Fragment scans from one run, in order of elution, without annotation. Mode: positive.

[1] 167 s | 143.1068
>25%	97.9694,125.0943,143.1082
5-25%	83.0841,84.9647,95.0870,97.0683,97.1040,98.1013,99.0804,100.0863,107.0884,131.0535,132.0568,133.1259

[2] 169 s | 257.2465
>25%	92.0596,123.0786,137.0564,139.1113,152.0846,157.1049,163.0865,163.1127,165.0918,166.0911,171.0688,171.1014,177.0873,181.1208,183.1024,184.0732,193.0880,197.1175,203.1097,213.1329,214.0831,215.1257,217.0751,221.1561,223.1313,237.1561,239.1358,240.1338,241.1413,245.0991,257.2465
5-25%	95.0466,119.0820,159.1398,181.0833,181.1570

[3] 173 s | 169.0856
>25%	89.0610,93.0714,95.0497,95.0863,107.0884,109.0663,109.0992,111.0455,115.0383,121.1016,123.0798,123.1210,124.0820,125.0605,125.1006,126.9687,128.0192,136.9423,140.1434,141.0921,141.1266,144.9619,149.0523,150.0662,150.9687,151.0748,151.0948,151.1085,152.0731,152.1091,153.0895,158.0556,159.0659,160.0540,166.0167,169.0829

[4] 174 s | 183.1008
>25%	123.0429,137.0947,160.0742,183.0993
5-25%	81.0723,93.0686,95.0912,96.0739,97.9715,97.9872,109.0684,110.9765,111.0833,121.1012,122.9772,123.0809,124.0821,128.0103,133.0296,136.0783,138.1034,139.0817,139.1169,141.0582,141.9542,142.0626,147.1218,150.0370,157.1274,159.9684,160.0575,161.0643,164.1139,165.0895,167.1058,171.0677

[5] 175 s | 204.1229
>25%	97.1036,99.0469,109.1035,110.0693,111.0540,113.9640,120.0777,123.0798,127.0673,127.0875,129.1058,130.0871,131.0831,132.1036,133.0979,141.0856,149.0548,157.0875,158.0008,158.1199,161.0895,162.0903,163.0561,163.0739,167.0713,169.0834,169.1219,173.0597,183.0309,185.1186,186.0584,186.1075,187.0974,188.0965,194.0888,204.1259

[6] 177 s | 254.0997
>25%	85.0656,87.0430,101.0573,110.0694,113.1336,115.0789,123.0500,133.0526,133.1021,136.1062,139.0730,141.0889,147.0784,149.0622,149.0952,170.0396,172.0972,175.1140,178.0915,180.0496,189.1299,194.0762,195.0995,202.1307,209.1208,210.0561,211.0658,215.1551,217.2012,225.0411,235.1383,237.1430,239.1259,240.1508,244.0857,254.0977

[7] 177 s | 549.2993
>25%	187.1247,260.1385,267.1549,307.1113,307.1519,549.2988
5-25%	141.1034,161.0694,165.0934,169.0975,175.1140,201.0724,209.1523,215.1139,223.0681,257.1475,265.1411,278.1440,283.1520,284.1489,286.1375,293.1548,294.1473,297.1742,302.1618,308.1089,309.1281,321.1373,323.1442,349.1961,367.1458,395.2343,401.2185,427.1917,453.1496,530.9018

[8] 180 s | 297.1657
>25%	139.0524,257.2449,297.1671
5-25%	99.0449,107.0493,111.0812,113.0617,125.0562,126.0853,131.0498,131.0854,134.0658,137.0936,142.0516,151.0811,153.0891,157.0676,161.0982,163.0358,166.0578,181.1610,183.0993,187.0781,199.0755,202.0550,202.1052,210.1267,217.0723,238.0965,240.1045,245.1099,258.2458,263.1218,281.1385,285.0791,289.1586

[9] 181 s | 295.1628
>25%	139.0521,295.1620
5-25%	107.0822,121.0433,123.0478,124.0732,125.0695,126.0933,127.0718,132.0865,133.0656,135.0782,145.0537,151.0078,164.0706,166.1167,175.1034,177.0979,206.0757,207.1050,211.0734,213.0401,219.1010,224.0876,233.1314,248.1619,251.1450,260.1577,276.1578,277.1189,278.1231,278.1778,279.1361,279.1918,287.1337,293.1316

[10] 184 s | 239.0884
>25%	153.0907,239.0892
5-25%	97.1036,99.0457,107.0534,109.0645,109.1008,120.0806,123.1162,125.0948,127.0740,135.0775,137.0989,139.0747,141.0936,143.1071,149.0645,149.0985,151.0787,153.1186,159.0647,161.0489,169.0506,179.0691,179.1047,181.0352,187.0441,189.0916,192.1029,201.0918,203.1381,221.1164,221.1416,222.1480,223.1331,223.1719

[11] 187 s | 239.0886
>25%	239.0892
5-25%	85.1022,93.0715,95.0851,99.0429,125.0946,127.0371,135.0782,151.0713,192.1026,221.1539,222.1533
<5%	83.0895,107.0893,109.1016,111.0836,113.0587,127.0785,147.1242,152.1092,153.0251,155.1029,162.0523,168.0466,170.0525,179.1094,179.1463,181.1245,193.1040,195.0539,199.0025,203.1098,210.0791,217.0781,221.1145,232.1012

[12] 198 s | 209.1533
>25%	123.0828,127.1121,151.1098,177.0523,191.1077,191.1437,209.1515
5-25%	81.0740,92.0615,95.0497,99.0438,99.0803,109.0434,115.0489,119.0832,120.8632,121.1016,133.1023,139.0793,149.0547,149.0970,149.1311,151.0737,153.0945,163.0788,164.1125,167.0772,169.0853,173.1302,181.0806,186.1071,187.0657,189.0641,192.1075,193.0459,193.1248

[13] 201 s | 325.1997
>25%	137.0595,169.1196,181.0827,207.1376,285.2769,289.1374,291.1966,307.1522,307.1871,323.1451,323.1857,325.1975
5-25%	95.0924,101.0633,109.0652,118.0797,121.0994,137.0993,149.0985,167.0687,167.1055,179.1047,183.1056,209.1478,211.0766,223.1304,245.0693,265.1486,267.1548,291.1036,306.2031,308.1611,309.1205,309.1722,309.2092,322.3809

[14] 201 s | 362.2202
>25%	76.0404,89.0603,102.0731,111.0836,124.0835,125.0984,137.0594,139.1126,153.0965,155.1034,157.1212,162.0648,167.0734,171.1007,172.1159,173.1175,183.1203,193.0958,221.1364,224.1085,249.1841,250.8534,251.1986,265.1793,289.1753,291.1919,292.6920,306.2081,309.2089,325.1605,325.2001,326.2328,327.1557,327.2234,344.2356,345.2275

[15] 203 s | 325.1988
>25%	325.1971
5-25%	99.0439,107.0843,111.1252,125.0597,127.0754,135.0807,139.1099,141.0901,143.1093,149.0912,153.0892,163.0600,163.1119,165.0295,173.0982,191.1072,195.1427,209.1105,209.1483,211.0937,223.1285,225.1483,243.0312,265.1405,273.1162,285.2769,289.2194,291.1949,295.1890,305.1772,307.1684,307.1828,309.2050,323.1451,323.1846

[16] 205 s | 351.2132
>25%	351.2127
5-25%	86.0623,97.0253,108.0513,111.0791,123.1162,126.0988,131.0854,135.0973,145.0720,151.1140,153.0891,155.1078,163.0815,164.0400,175.1245,183.1027,185.0807,192.0681,197.1140,201.0489,221.1244,230.0582,235.1703,249.1872,281.1318,300.1295,304.1878,315.2494,317.2116,319.1940,331.1798,333.2080,335.1803,349.1588,349.1969

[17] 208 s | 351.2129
>25%	351.2148
5-25%	109.0670,133.1052,135.0798,141.0888,147.1153,149.0592,163.1043,166.0859,169.1049,178.0542,189.0861,195.1002,200.1427,204.1310,205.1207,207.1272,208.1327,212.1415,235.0961,249.1226,249.1495,257.1075,275.1261,275.1702,279.1585,293.1710,294.1392,295.1713,302.9465,315.1944,333.1942,334.1627,334.2013,335.1420,349.1996

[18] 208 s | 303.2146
>25%	99.0824,122.0705,125.0583,125.0945,130.0608,131.0740,137.0587,139.1196,143.1066,147.1193,151.1090,153.1235,155.1075,157.0936,163.0814,163.1093,165.1264,181.1195,188.0917,195.0982,208.0840,209.1138,211.1032,219.1303,249.1589,249.1869,251.1627,267.1583,267.1943,269.1697,282.1160,284.1512,285.1717,285.2026,286.2048,287.1262

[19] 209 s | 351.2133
>25%	351.2134
5-25%	95.0884,98.1092,101.0632,109.1003,119.0885,125.0971,127.0764,140.0611,143.1081,151.0371,155.1065,166.0961,167.1020,169.0997,174.0762,175.1072,193.0788,193.1371,207.1409,209.1259,218.1514,229.0701,232.0890,236.0980,247.0656,258.1158,267.1519,271.1556,291.1599,293.1698,315.0764,332.1904,333.1773,335.1906,349.1933

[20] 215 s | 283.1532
>25%	99.0448,107.0471,123.1183,137.0964,157.0849,247.1687,249.1445,265.1414,267.1512,283.1499
5-25%	82.0669,127.0807,138.0099,147.1171,148.0879,151.0786,155.1060,163.1169,167.1372,176.0787,181.0512,185.1347,186.0746,191.1071,193.1509,194.0970,200.0724,201.1271,206.1213,207.1324,218.1679,224.1397,233.1107,239.1657,268.1600,281.1700

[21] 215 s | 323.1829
>25%	121.0381,321.1653,323.1801
5-25%	75.0434,91.0552,97.0311,99.0442,109.0663,123.1183,125.0596,125.0962,126.0987,135.0815,143.1075,164.1444,165.0600,177.1296,201.1312,205.1263,207.0995,207.1404,219.1368,229.1242,233.1640,237.1178,237.1517,252.0891,263.1663,264.1685,265.1476,269.1746,292.1163,304.1928,305.1338,305.1762,306.2093

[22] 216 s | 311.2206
>25%	95.0885,99.0452,109.0672,111.0859,113.1314,125.0581,125.0950,127.0740,135.0821,139.0723,143.1046,147.1126,151.1126,154.1239,171.1124,175.1080,193.1575,201.1213,206.1270,215.1413,217.1577,237.0919,240.1620,251.1368,257.1861,267.1646,275.2073,277.1436,291.1930,292.1458,293.1712,293.2122,294.2177,295.1892,309.1652,311.2181

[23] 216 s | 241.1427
>25%	83.0471,91.0590,93.0715,95.0877,98.9578,99.0426,105.0715,111.0435,113.0628,121.1001,123.0781,125.0569,145.1079,149.1398,151.1446,154.9791,163.1119,166.0834,177.0609,181.1234,195.1096,197.0916,200.1315,203.0808,205.0894,205.1216,207.1364,210.0618,211.0946,222.1500,223.0383,223.1297,224.1411,225.1454,230.0938,241.1411

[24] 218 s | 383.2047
>25%	226.1100,267.1172,308.2188,349.1979,367.2075,381.1868,381.2274,383.2051
5-25%	95.0691,109.1037,112.0409,121.1026,123.0425,139.1130,180.1162,181.1211,182.1116,183.0861,184.1083,205.1236,209.1581,245.1242,251.1148,253.2142,259.1231,267.1693,280.9886,283.1540,285.1395,306.1455,311.1471,325.1821,347.1848,349.1764,363.2150,366.1940

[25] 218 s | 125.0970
>25%	81.0705,125.0977
5-25%	90.0205,97.1017

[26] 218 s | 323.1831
>25%	125.0954,289.1839,305.1753,307.1922,321.1647,323.1829
5-25%	93.0677,99.0492,107.0473,109.0652,121.0645,127.0494,137.0797,139.0513,149.0972,151.0787,165.0941,166.0706,167.0414,167.1073,173.0705,179.1138,181.0513,182.1229,206.0843,207.0015,208.1013,211.1478,213.1012,225.1500,243.0215,261.1464,266.1888,304.1416,304.1743,321.1328

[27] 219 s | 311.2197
>25%	99.0440,100.0492,105.0715,109.0635,112.0887,121.0644,123.0806,125.0971,147.1183,151.1089,153.0931,155.0741,156.0923,165.0933,165.1257,170.0462,189.1298,193.1199,194.1526,195.1621,209.1120,211.1705,223.1466,225.1176,225.1513,240.1573,257.1857,267.1676,277.1767,291.1565,291.1939,293.1683,293.2099,309.1721,309.1940,311.2193

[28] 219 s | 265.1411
>25%	167.0695,247.1352,249.1452,265.1398
5-25%	95.0516,97.0644,97.0977,101.0653,107.0849,111.0833,121.0666,132.0568,135.1198,137.0936,142.0942,155.1098,156.0526,163.1067,165.1298,168.0904,173.0588,192.0336,201.1312,205.0867,205.1195,207.1022,207.1345,211.1437,217.0429,217.0898,219.1333,231.1359,235.0849,247.0921,248.1416,250.1516

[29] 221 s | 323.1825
>25%	125.0938,135.0796,145.1017,187.1146,289.1832,307.1847,321.1682,323.1828
5-25%	93.0724,97.0687,99.0450,125.0560,143.0685,154.0769,157.0874,162.0623,165.1340,167.1063,171.1013,173.9004,181.1233,191.1127,202.1672,207.1414,209.1566,215.1416,219.1456,225.0939,265.1402,276.1912,304.1928,305.1667,306.1660,306.2084,307.2378,321.1205

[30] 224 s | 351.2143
>25%	351.2133
5-25%	113.0595,153.0928,187.1120,193.1230,209.1120,211.1639,253.1074,333.2074,349.1942
<5%	99.0797,101.0624,120.0886,125.0589,141.0888,143.1080,165.0934,167.1072,175.1107,177.0926,179.1143,199.1315,207.1096,211.1282,213.1214,222.0891,227.1701,234.1603,267.1536,286.0835,293.1693,307.1794,313.1737,334.1590,334.2123,335.2248

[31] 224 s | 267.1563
>25%	267.1556
5-25%	93.0693,101.0593,107.0892,111.1168,121.0986,132.0820,138.0543,138.0987,139.0817,139.1075,143.1104,149.0791,150.0540,159.0772,161.0365,165.0892,166.0936,170.1123,185.1127,189.1156,191.0665,191.1079,191.1420,195.0745,197.1084,197.1670,209.1184,211.1812,227.1125,231.1408,249.1466,250.1884,256.0980,265.1227,265.1453

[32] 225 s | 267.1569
>25%	267.1564
5-25%	81.0722,84.0819,85.1003,86.1046,95.0867,99.0408,109.0683,123.0818,124.0775,128.0237,139.1121,140.0822,145.0551,149.0620,161.0995,166.0961,166.1319,172.0466,173.0887,175.1427,179.1426,183.1001,184.1012,189.1270,190.1208,192.0693,207.1357,208.1326,221.1508,222.1097,225.1213,231.1539,248.1685,249.1442,265.1969

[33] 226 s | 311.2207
>25%	91.0551,93.0720,97.0663,99.0800,109.1023,113.0966,125.0636,127.1134,141.0935,143.0627,145.1078,147.0790,149.0920,151.1152,152.1140,153.0925,165.1022,170.0446,191.1034,193.1232,193.1564,208.0954,211.1655,235.1132,273.1850,275.1957,277.1806,280.1724,292.2311,293.1404,293.1664,293.2147,295.1868,309.1632,309.2063,311.2251

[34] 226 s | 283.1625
>25%	107.0494
5-25%	108.0526,125.0991,133.0648,147.0809,183.1019,189.1264,223.1302,265.1422,266.1464,267.1598
<5%	95.0516,99.0824,101.0579,115.0851,126.0652,131.0853,134.0722,149.0499,149.1008,153.0939,157.1073,159.1135,163.1143,165.1290,167.0814,187.1185,198.0975,204.1082,206.1028,216.1007,231.1358,238.1382,247.1423,267.1170,267.1950

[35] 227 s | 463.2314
>25%	107.0492,131.0488,170.0458,173.0599,184.1543,187.1115,253.1080,254.1078,255.1048,283.1675,284.1740,307.1673,349.1783,391.1965,447.2440,463.2266
5-25%	133.0626,139.0486,172.0422,175.0768,188.1132,189.1272,263.1351,285.1735,308.1715,319.1611,331.1654,345.1992,350.1849,355.1655,367.1846,373.1792,409.1954,429.2122,461.2469,461.2785

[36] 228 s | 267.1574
>25%	267.1556
5-25%	83.0858,101.0591,105.0693,111.0818,119.0840,127.0828,133.1097,136.0734,137.0942,145.0479,145.0958,147.0806,148.0829,154.0793,160.0715,173.0598,174.0656,181.1243,190.1206,191.1024,193.0786,197.1109,201.1028,212.1528,219.0801,231.0540,231.1054,231.1480,231.1719,240.1997,247.0918,248.0772,249.1491,249.1813,251.1656

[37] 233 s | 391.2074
>25%	389.1930,391.2084
5-25%	99.0468,99.0805,115.0767,119.0820,123.0809,125.0948,129.0531,137.0975,153.0934,165.0944,175.1162,176.0860,203.0930,203.1437,211.1004,215.1421,227.1301,229.1093,231.1193,232.0769,233.1260,245.0681,245.1407,249.0919,251.1273,293.2076,335.1884,355.2103,372.2103,373.1901,375.2605,376.2484,389.2492,389.4586

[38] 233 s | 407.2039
>25%	251.1249,405.2240,407.2038
5-25%	105.0668,107.0932,143.1056,151.0811,153.0546,155.1128,167.0693,172.0554,177.1035,181.1021,184.1521,187.1120,192.1124,213.1078,217.1513,225.1136,231.1224,233.1115,253.1079,253.1414,291.1701,295.0879,307.1493,341.2100,349.1587,353.2010,371.1927,373.2305,379.2432,388.2276,405.1421,405.1882,405.2681

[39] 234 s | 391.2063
>25%	170.0451,227.1294,373.1855,389.1938,389.2513,391.2091
5-25%	101.0972,111.0421,123.0822,155.0830,165.0919,166.0910,175.1113,176.1098,185.0806,189.0833,193.1206,199.0810,203.0985,217.0804,220.1290,237.1194,245.1364,251.1256,253.1084,254.1083,277.0698,283.0785,309.1155,333.2258,356.2302,363.2020,371.2002,374.1874,375.2522,389.1523

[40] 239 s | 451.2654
>25%	449.2513,451.2651
5-25%	125.0970,135.0885,145.1024,170.0461,171.1002,172.0433,177.1006,178.1009,183.1052,211.1349,221.1479,225.9484,253.1087,254.1051,255.1071,293.1728,335.1845,336.1904,393.2303,431.2189,433.2417,434.2608,449.2117
<5%	143.0698,151.1152,176.0727,201.1311,207.1386,235.0970,235.1458,247.0826,267.1048,303.1748,353.2046

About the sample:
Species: Homo sapiens
MS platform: maXis
Preparation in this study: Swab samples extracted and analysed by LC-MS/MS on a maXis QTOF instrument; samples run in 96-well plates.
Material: skin of right hand
Data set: Amazon skin and environmental samples
